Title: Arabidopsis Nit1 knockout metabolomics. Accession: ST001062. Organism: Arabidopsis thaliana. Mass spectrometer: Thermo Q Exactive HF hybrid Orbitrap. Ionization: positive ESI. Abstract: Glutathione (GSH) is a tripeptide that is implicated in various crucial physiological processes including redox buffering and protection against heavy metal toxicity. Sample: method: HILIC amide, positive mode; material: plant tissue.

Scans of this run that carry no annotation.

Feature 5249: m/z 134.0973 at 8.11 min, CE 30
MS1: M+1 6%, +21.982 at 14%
88.092 <1000>, 134.097 <481>

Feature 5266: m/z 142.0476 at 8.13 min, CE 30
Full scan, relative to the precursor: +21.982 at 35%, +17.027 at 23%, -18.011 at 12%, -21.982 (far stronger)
70.065 <316>, 96.081 <313>, 108.140 <240>, 142.049 <1000>

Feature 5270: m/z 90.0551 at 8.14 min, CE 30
72.081 <1000>, 90.055 <350>

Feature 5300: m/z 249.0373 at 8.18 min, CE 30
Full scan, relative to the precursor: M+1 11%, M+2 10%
130.051 <248>, 164.029 <805>, 203.191 <161>, 217.879 <632>, 249.038 <1000>

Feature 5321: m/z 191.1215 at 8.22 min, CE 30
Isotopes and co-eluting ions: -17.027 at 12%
57.932 <494>, 62.060 <951>, 130.051 <650>, 146.063 <804>, 174.076 <1000>

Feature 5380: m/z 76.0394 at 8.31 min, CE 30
58.065 <308>, 76.039 <1000>

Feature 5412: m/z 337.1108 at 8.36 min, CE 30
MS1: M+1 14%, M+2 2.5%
175.058 <5>, 337.111 <1000>

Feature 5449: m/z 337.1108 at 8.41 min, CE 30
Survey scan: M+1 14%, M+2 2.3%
337.016 <7>, 337.034 <6>, 337.111 <1000>, 337.208 <7>

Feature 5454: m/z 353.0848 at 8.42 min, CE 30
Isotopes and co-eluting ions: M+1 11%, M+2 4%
206.130 <10>, 353.085 <1000>

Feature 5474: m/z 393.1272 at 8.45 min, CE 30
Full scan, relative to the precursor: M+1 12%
84.045 <141>, 130.050 <589>, 147.077 <1000>

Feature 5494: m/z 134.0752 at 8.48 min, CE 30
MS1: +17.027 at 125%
87.063 <166>, 88.070 <1000>, 89.053 <62>, 134.075 <426>

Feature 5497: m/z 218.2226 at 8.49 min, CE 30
72.002 <738>, 95.049 <1000>, 161.174 <774>, 162.027 <926>

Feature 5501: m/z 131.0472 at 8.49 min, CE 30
84.045 <299>, 85.048 <1000>, 86.032 <52>

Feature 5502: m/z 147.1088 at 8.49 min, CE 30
84.044 <1000>, 101.071 <52>, 130.050 <817>

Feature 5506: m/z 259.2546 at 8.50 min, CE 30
86.096 <42>, 87.100 <54>, 104.107 <681>, 105.110 <1000>, 125.000 <112>, 126.003 <40>, 184.074 <54>, 185.077 <82>

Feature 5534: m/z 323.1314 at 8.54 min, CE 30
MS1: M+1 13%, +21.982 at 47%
56.391 <135>, 63.287 <137>, 84.044 <153>, 99.838 <142>, 130.050 <699>, 147.077 <1000>, 177.390 <122>, 199.431 <125>, 217.618 <276>, 277.447 <123>

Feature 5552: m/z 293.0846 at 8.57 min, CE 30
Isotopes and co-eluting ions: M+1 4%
293.084 <1000>, 293.163 <7>, 293.184 <6>

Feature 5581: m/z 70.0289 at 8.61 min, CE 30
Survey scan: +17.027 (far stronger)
53.003 <22>, 70.029 <1000>

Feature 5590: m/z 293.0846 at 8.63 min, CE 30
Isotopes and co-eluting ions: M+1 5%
114.103 <7>, 219.233 <9>, 257.161 <5>, 293.084 <1000>

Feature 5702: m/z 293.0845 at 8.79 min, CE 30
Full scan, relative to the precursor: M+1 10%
118.068 <8>, 293.084 <1000>

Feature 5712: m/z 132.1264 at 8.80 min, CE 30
60.056 <437>, 61.053 <103>, 61.059 <115>, 72.081 <519>, 73.084 <1000>, 98.079 <65>, 115.107 <361>

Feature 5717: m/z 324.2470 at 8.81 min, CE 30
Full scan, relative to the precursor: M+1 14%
60.056 <72>, 72.081 <89>, 114.103 <70>, 131.129 <1000>

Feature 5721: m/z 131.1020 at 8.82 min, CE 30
60.056 <396>, 72.081 <1000>, 97.076 <55>, 114.103 <302>

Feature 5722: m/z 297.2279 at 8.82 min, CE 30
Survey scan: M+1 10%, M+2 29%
60.056 <59>, 72.081 <63>, 114.103 <56>, 131.129 <1000>

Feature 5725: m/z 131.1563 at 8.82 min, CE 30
60.056 <413>, 72.081 <1000>, 97.076 <43>, 114.103 <298>

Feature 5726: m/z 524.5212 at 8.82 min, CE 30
68.055 <774>, 100.397 <801>, 100.481 <758>, 131.130 <1000>, 138.304 <808>, 147.431 <959>, 150.235 <846>, 167.244 <792>, 220.966 <860>, 309.609 <806>

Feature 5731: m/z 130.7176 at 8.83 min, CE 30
60.056 <398>, 72.081 <1000>, 114.103 <262>

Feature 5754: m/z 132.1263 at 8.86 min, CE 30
60.056 <484>, 61.053 <69>, 61.059 <69>, 72.081 <579>, 73.084 <1000>, 98.080 <42>, 115.106 <394>

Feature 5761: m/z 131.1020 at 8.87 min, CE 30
60.056 <409>, 72.081 <1000>, 97.076 <55>, 114.103 <304>

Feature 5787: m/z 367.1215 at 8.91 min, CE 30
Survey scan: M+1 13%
367.064 <6>, 367.121 <1000>

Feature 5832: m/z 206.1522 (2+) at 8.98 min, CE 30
51.536 <7>, 51.539 <7>, 58.065 <20>, 60.081 <6>, 84.081 <59>, 128.107 <6>, 183.149 <8>, 184.157 <35>, 206.152 <1000>, 241.154 <44>

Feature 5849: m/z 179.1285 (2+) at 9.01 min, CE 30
76.022 <900>, 84.081 <1000>, 116.017 <234>, 147.613 <415>, 152.071 <203>, 162.022 <292>, 179.129 <636>, 228.171 <587>, 229.154 <528>, 340.223 <255>

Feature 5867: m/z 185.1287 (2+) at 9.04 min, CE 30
58.065 <183>, 67.054 <140>, 84.081 <1000>, 85.065 <199>, 98.078 <112>, 153.613 <422>, 185.129 <856>, 240.171 <642>, 241.154 <522>, 352.223 <328>

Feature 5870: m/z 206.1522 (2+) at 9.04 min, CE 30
51.536 <10>, 51.539 <7>, 58.065 <18>, 60.081 <7>, 84.081 <52>, 183.149 <6>, 184.157 <39>, 188.001 <7>, 206.152 <1000>, 241.154 <52>

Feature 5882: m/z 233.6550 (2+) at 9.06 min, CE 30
70.065 <972>, 84.081 <162>, 116.071 <569>, 225.142 <193>, 233.655 <1000>, 240.171 <215>, 306.217 <212>, 334.212 <121>, 351.239 <443>, 369.250 <360>

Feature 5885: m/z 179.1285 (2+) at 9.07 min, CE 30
67.054 <178>, 84.081 <1000>, 85.065 <204>, 92.078 <102>, 147.613 <429>, 152.071 <216>, 179.129 <697>, 228.171 <654>, 229.154 <446>, 340.223 <249>

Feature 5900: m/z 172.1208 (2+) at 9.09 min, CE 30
67.054 <255>, 84.081 <819>, 85.065 <179>, 140.605 <516>, 169.134 <1000>, 172.121 <620>, 197.128 <256>, 214.155 <523>, 215.139 <323>, 326.208 <237>

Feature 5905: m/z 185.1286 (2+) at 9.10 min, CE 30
58.065 <165>, 67.054 <125>, 84.081 <1000>, 85.065 <196>, 87.100 <162>, 153.612 <394>, 185.129 <947>, 240.171 <626>, 241.154 <528>, 352.223 <301>

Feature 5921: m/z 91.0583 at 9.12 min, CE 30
73.048 <26>, 91.058 <1000>

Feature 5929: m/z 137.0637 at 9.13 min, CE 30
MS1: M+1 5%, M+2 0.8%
59.982 <57>, 75.030 <1000>, 76.036 <264>, 91.058 <961>, 137.063 <90>

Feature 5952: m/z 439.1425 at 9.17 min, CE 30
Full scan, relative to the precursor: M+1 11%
277.089 <196>, 439.142 <1000>

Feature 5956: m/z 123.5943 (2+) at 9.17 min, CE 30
58.066 <149>, 67.054 <200>, 78.063 <1000>, 92.078 <219>, 117.102 <618>, 123.594 <119>, 155.118 <228>, 183.150 <645>, 213.361 <164>, 229.155 <866>

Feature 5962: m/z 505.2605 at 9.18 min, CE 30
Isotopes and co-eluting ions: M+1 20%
72.081 <1000>, 89.107 <998>

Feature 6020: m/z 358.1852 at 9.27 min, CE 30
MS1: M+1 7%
175.119 <75>, 184.073 <1000>

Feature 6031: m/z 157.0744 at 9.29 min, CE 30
96.064 <69>, 110.071 <244>, 111.075 <1000>

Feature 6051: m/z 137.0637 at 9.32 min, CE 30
62.975 <207>, 75.030 <792>, 91.058 <1000>, 98.958 <167>

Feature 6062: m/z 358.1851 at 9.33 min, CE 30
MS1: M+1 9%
175.119 <79>, 184.073 <1000>

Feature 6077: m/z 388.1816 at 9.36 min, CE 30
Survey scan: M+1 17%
51.542 <670>, 86.247 <732>, 233.295 <839>, 244.294 <1000>, 388.181 <969>

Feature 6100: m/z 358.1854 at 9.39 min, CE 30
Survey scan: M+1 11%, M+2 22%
175.119 <75>, 184.073 <1000>

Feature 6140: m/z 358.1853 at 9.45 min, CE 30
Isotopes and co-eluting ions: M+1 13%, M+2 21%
175.119 <67>, 184.073 <1000>

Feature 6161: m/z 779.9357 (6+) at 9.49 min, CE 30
621.315 <586>, 677.859 <524>, 734.400 <550>, 757.909 <978>, 758.410 <789>, 878.479 <618>, 966.204 <674>, 966.526 <1000>, 966.861 <732>, 967.204 <482>

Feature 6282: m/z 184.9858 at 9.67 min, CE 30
61.084 <126>, 87.100 <1000>, 114.956 <158>, 115.964 <128>, 116.972 <232>, 117.980 <746>, 125.000 <406>, 126.003 <239>, 132.967 <138>, 161.969 <220>

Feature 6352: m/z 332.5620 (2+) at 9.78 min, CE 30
97.028 <125>, 123.055 <1000>, 124.058 <45>, 136.062 <664>, 232.083 <48>, 314.136 <102>, 348.070 <74>, 428.035 <142>

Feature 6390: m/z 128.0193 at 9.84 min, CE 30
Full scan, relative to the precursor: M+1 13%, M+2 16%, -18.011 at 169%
57.558 <1000>, 62.137 <909>

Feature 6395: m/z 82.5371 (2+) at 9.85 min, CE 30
62.024 <49>, 71.029 <1000>, 71.530 <105>, 80.034 <290>, 100.024 <83>

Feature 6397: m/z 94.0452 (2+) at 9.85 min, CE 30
62.024 <63>, 71.029 <1000>, 71.530 <121>, 80.034 <257>

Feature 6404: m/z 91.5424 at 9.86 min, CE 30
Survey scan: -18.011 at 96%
55.078 <842>, 62.799 <872>, 65.806 <993>, 83.906 <993>, 85.782 <1000>

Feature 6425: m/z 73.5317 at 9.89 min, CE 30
59.521 <78>, 62.024 <55>, 71.029 <1000>, 71.530 <81>

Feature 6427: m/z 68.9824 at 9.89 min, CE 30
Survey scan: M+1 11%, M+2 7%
66.836 <819>, 68.982 <1000>

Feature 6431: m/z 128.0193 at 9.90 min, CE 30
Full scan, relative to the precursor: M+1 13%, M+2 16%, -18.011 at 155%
59.556 <892>, 73.005 <1000>
